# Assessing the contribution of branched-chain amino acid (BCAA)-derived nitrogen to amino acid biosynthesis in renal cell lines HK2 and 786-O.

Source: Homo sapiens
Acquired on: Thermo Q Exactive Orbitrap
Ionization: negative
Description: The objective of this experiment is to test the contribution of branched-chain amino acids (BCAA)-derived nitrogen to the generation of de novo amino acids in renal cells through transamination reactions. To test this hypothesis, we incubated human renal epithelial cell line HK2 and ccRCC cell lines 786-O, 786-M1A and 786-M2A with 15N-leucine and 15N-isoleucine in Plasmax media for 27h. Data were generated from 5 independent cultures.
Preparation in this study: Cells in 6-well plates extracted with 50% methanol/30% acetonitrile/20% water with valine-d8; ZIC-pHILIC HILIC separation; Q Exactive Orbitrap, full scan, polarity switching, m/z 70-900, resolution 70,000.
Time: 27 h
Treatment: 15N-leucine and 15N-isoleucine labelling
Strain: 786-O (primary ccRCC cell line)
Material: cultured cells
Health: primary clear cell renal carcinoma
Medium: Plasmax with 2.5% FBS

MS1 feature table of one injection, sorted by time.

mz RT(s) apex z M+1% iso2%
232.924 116 5.4e5 - - -
173.957 116 3.5e5 1 17 -
174.954 116 2.1e5 - - -
195.905 116 2.1e5 - - -
222.914 116 1.2e5 - - -
328.878 116 1.1e5 - - -
130.050 116 1.1e5 - - -
394.850 116 7.4e4 - - -
109.052 116 6.5e4 - - -
93.019 116 5.6e4 - - -
156.942 117 2.0e5 - - -
262.906 117 1.0e5 - - -
118.918 117 5.6e4 - - -
121.029 119 7.3e5 - - -
141.923 119 2.0e5 - - -
272.882 119 1.7e5 - - -
216.087 119 6.9e4 - - -
98.024 120 2.5e5 - - -
198.860 120 5.5e4 - - -
172.991 121 8.0e5 - - -
138.019 121 6.5e5 - - -
132.923 121 2.1e5 - - -
184.078 121 1.8e5 - - -
125.900 121 1.8e5 - - -
115.920 121 1.7e5 - - -
234.921 121 7.1e4 - - -
165.963 121 5.7e4 - - -
99.081 121 5.5e4 - - -
98.949 122 2.5e5 - - -
105.960 122 1.7e5 - - -
126.905 122 7.8e4 - - -
307.165 122 5.8e4 - - -
272.921 122 5.0e4 - - -
139.975 122 5.0e4 - - -
213.963 124 2.2e5 - - -
183.054 124 1.1e5 - - -
160.061 124 1.1e5 - - -
104.987 124 9.9e4 - - -
311.028 124 8.2e4 - - -
245.056 124 7.9e4 - - -
223.074 124 6.2e4 - - -
523.269 124 5.9e4 - - -
351.020 124 5.9e4 - - -
125.060 124 5.3e4 - - -
522.955 124 5.1e4 - - -
353.048 125 3.1e5 - - -
183.107 125 1.7e5 - - -
367.171 125 1.4e5 - - -
75.015 125 7.3e4 - - -
93.019 125 6.7e4 - - -
108.045 125 4.7e4 - - -
377.982 126 4.8e4 - - -
108.996 128 3.2e5 - - -
416.992 128 7.0e4 - - -
206.067 128 5.3e4 - - -
356.040 128 5.0e4 - - -
125.900 129 2.5e5 - - -
92.021 129 9.3e4 - - -
354.051 129 5.4e4 - - -
181.991 129 4.9e4 - - -
154.942 130 5.9e4 - - -
223.797 130 5.6e4 - - -
183.051 130 5.0e4 - - -
125.899 131 2.2e5 - - -
207.829 131 9.1e4 - - -
168.081 131 4.9e4 - - -
194.048 133 2.4e5 - - -
105.936 134 6.8e5 - - -
186.973 134 1.0e5 - - -
229.057 134 6.2e4 - - -
114.901 134 5.9e4 - - -
76.970 135 1.8e5 - - -
188.938 135 1.7e5 - - -
141.923 135 1.4e5 - - -
206.949 135 1.2e5 - - -
233.923 135 8.2e4 - - -
76.012 136 5.9e5 - - -
164.899 136 1.0e5 - - -
249.781 136 7.8e4 - - -
268.739 138 5.4e4 - - -
162.902 139 1.0e5 - - -
219.185 139 8.7e4 - - -
334.895 140 2.4e5 - - -
75.015 140 9.6e4 - - -
75.002 140 6.0e4 - - -
440.859 140 5.9e4 - - -
146.965 141 2.8e5 - - -
294.903 141 2.2e5 - - -
400.867 141 1.9e5 - - -
310.901 141 6.2e4 - - -
261.149 141 5.4e4 - - -
350.869 141 5.2e4 - - -
121.029 143 6.8e5 - - -
228.931 143 4.4e5 - - -
312.913 143 1.1e5 - - -
76.970 144 1.6e5 - - -
301.071 144 9.6e4 - - -
268.923 144 9.5e4 - - -
310.877 144 6.2e4 - - -
197.031 144 5.3e4 - - -
